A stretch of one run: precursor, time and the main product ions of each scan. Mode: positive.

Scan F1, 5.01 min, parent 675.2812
95.0192 / 31, 181.0311 / 11, 231.0886 / 11, 249.1002 / 7, 257.1050 / 30, 273.0996 / 100, 274.1006 / 15, 390.1778 / 7
391.1779 / 17, 409.1730 / 9, 435.1775 / 10, 485.2317 / 35, 486.2297 / 20, 613.2855 / 11

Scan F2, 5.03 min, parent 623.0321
269.9238 / 7, 289.9312 / 10, 331.9440 / 15, 351.9510 / 10, 393.9635 / 26, 413.9698 / 15, 415.9672 / 14, 455.9826 / 22
475.9894 / 25, 477.9854 / 40, 540.0039 / 100, 541.0067 / 9, 558.0145 / 33, 623.0313 / 94

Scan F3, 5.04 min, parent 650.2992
95.0197 / 47, 153.0331 / 7, 154.0624 / 8, 181.0287 / 33, 181.0670 / 17, 189.0733 / 5, 207.0464 / 10, 231.0868 / 9
249.0979 / 100, 250.1008 / 20, 334.1199 / 8, 335.1216 / 5, 402.1854 / 36, 403.1880 / 7

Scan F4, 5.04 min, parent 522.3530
86.0669 / 4, 124.9741 / 8, 130.9733 / 2, 184.0535 / 100, 185.0583 / 11, 463.2250 / 3, 519.2605 / 14, 520.2623 / 10

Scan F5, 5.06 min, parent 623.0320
289.9311 / 9, 331.9445 / 13, 351.9511 / 11, 393.9635 / 27, 413.9710 / 16, 415.9669 / 15, 455.9838 / 21, 457.9795 / 8
475.9900 / 25, 477.9849 / 40, 540.0043 / 100, 541.0057 / 12, 558.0150 / 33, 623.0319 / 100

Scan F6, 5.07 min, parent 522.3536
104.0782 / 7, 124.9762 / 4, 184.0533 / 100, 185.0597 / 6, 333.0714 / 5, 519.2598 / 23, 520.2611 / 13

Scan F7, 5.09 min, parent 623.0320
289.9319 / 8, 331.9433 / 15, 351.9509 / 11, 393.9629 / 26, 413.9710 / 15, 415.9667 / 15, 455.9827 / 19, 457.9786 / 6
475.9892 / 22, 477.9854 / 34, 540.0043 / 100, 541.0070 / 11, 558.0150 / 30, 623.0316 / 90

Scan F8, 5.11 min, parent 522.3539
104.0793 / 23, 184.0535 / 100, 213.0391 / 5, 311.1722 / 5, 519.2587 / 31, 520.2549 / 14, 522.3484 / 17

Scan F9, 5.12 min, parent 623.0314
289.9313 / 9, 331.9435 / 16, 351.9507 / 11, 393.9639 / 29, 413.9705 / 19, 415.9663 / 16, 455.9833 / 22, 457.9783 / 7
475.9896 / 24, 477.9855 / 41, 540.0041 / 100, 541.0059 / 9, 558.0152 / 36, 623.0315 / 93

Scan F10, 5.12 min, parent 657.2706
95.0195 / 100, 137.0358 / 18, 175.0545 / 18, 193.0668 / 54, 231.0840 / 15, 245.0983 / 17, 273.0997 / 37, 299.0800 / 11
451.1671 / 20, 501.2234 / 13, 527.2057 / 18, 545.2124 / 11, 595.2749 / 26, 596.2750 / 12

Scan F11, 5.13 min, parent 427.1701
95.0198 / 66, 96.0225 / 9, 137.0361 / 8, 181.0307 / 8, 212.0674 / 8, 217.0700 / 10, 217.1064 / 16, 231.0849 / 9
255.0889 / 9, 273.0983 / 100, 274.1025 / 12, 299.0789 / 14, 315.1120 / 8, 365.1664 / 10

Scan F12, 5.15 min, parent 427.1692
67.0203 / 11, 95.0198 / 61, 135.0198 / 9, 137.0341 / 17, 163.0185 / 9, 189.0727 / 10, 203.0879 / 10, 205.0322 / 11
227.0889 / 14, 245.0993 / 12, 271.0876 / 10, 273.0990 / 100, 274.1028 / 13, 299.0803 / 15

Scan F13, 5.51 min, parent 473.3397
251.0338 / 9, 307.0960 / 11, 363.1584 / 4, 473.3403 / 100

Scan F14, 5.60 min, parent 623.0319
289.9304 / 8, 331.9438 / 14, 351.9501 / 11, 393.9636 / 25, 413.9703 / 14, 415.9673 / 14, 455.9818 / 21, 457.9785 / 6
475.9896 / 26, 477.9852 / 38, 540.0040 / 100, 541.0079 / 10, 558.0149 / 34, 623.0317 / 93

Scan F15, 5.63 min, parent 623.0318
289.9308 / 9, 331.9438 / 15, 351.9510 / 12, 393.9632 / 25, 413.9697 / 17, 415.9654 / 16, 455.9817 / 24, 457.9782 / 8
475.9890 / 25, 477.9850 / 40, 540.0037 / 100, 541.0089 / 8, 558.0151 / 34, 623.0312 / 93

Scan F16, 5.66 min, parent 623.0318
289.9308 / 9, 331.9437 / 14, 351.9520 / 11, 393.9631 / 24, 413.9707 / 15, 415.9666 / 14, 455.9827 / 19, 457.9786 / 7
475.9894 / 24, 477.9858 / 41, 540.0040 / 100, 541.0075 / 10, 558.0149 / 33, 623.0319 / 100

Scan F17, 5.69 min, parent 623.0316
289.9316 / 8, 331.9431 / 11, 351.9498 / 9, 393.9632 / 26, 413.9712 / 15, 415.9660 / 15, 455.9823 / 20, 475.9890 / 20
477.9865 / 39, 540.0034 / 100, 541.0057 / 10, 558.0146 / 30, 620.4429 / 8, 623.0310 / 93

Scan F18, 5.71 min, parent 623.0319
289.9315 / 9, 331.9447 / 14, 351.9505 / 11, 393.9642 / 26, 413.9709 / 14, 415.9666 / 14, 455.9838 / 21, 457.9794 / 7
475.9894 / 23, 477.9853 / 39, 540.0034 / 100, 541.0064 / 11, 558.0151 / 32, 623.0314 / 89

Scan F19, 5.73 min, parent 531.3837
102.0630 / 1, 231.0574 / 1, 251.0323 / 6, 252.0345 / 2, 307.0950 / 10, 308.0986 / 3, 311.2822 / 11, 363.1639 / 13
364.1677 / 3, 419.2277 / 2, 531.3839 / 100

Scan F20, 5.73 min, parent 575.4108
104.9643 / 2, 363.1703 / 2, 519.2589 / 12, 520.2641 / 4, 521.2791 / 2, 567.2766 / 3, 575.4124 / 100

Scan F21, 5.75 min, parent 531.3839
128.9286 / 2, 251.0311 / 7, 307.1001 / 17, 308.0988 / 2, 311.2847 / 4, 363.1647 / 26, 364.1652 / 5, 419.2280 / 4
531.3849 / 100

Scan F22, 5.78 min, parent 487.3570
307.1013 / 5, 363.1632 / 9, 485.1082 / 21, 487.3558 / 100

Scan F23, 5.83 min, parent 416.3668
114.0664 / 10, 132.0761 / 84, 133.0810 / 5, 150.0895 / 7, 251.0367 / 5, 311.2829 / 100, 312.2850 / 20, 313.2850 / 4
416.3658 / 28

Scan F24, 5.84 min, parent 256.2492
85.0711 / 7, 88.0445 / 13, 102.0624 / 19, 116.0803 / 6, 256.2506 / 100

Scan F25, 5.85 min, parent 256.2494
69.0366 / 4, 74.0267 / 5, 88.0465 / 9, 98.9463 / 3, 102.0639 / 13, 116.0790 / 9, 144.1127 / 5, 256.2487 / 100

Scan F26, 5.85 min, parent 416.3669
88.0445 / 5, 114.0648 / 10, 132.0777 / 66, 150.0917 / 9, 251.0284 / 5, 283.2553 / 4, 311.2835 / 100, 312.2865 / 27
416.3673 / 14

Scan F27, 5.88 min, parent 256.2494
88.0453 / 18, 102.0632 / 12, 116.0797 / 6, 130.0974 / 5, 148.0685 / 5, 158.1320 / 7, 256.2493 / 100

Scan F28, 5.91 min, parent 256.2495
88.0455 / 12, 102.0632 / 9, 130.0969 / 6, 256.2492 / 100

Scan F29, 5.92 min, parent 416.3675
114.0654 / 12, 132.0764 / 85, 133.0787 / 7, 150.0875 / 10, 311.2838 / 100, 312.2861 / 15, 416.3625 / 13

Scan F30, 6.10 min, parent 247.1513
83.0290 / 4, 107.0321 / 10, 120.0538 / 9, 124.0610 / 100, 125.0652 / 5, 148.0643 / 16, 154.0499 / 10, 165.0918 / 4
189.0941 / 3

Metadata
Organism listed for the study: Skin microbe isolates
Acquired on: impact HD
Material: culture extract of skin isolate
Extract: SPE HLB, 100% MeOH elution
Medium: TSB
Setting: human skin isolate
Dataset: Human Skin Microbiome Isolates
Keywords: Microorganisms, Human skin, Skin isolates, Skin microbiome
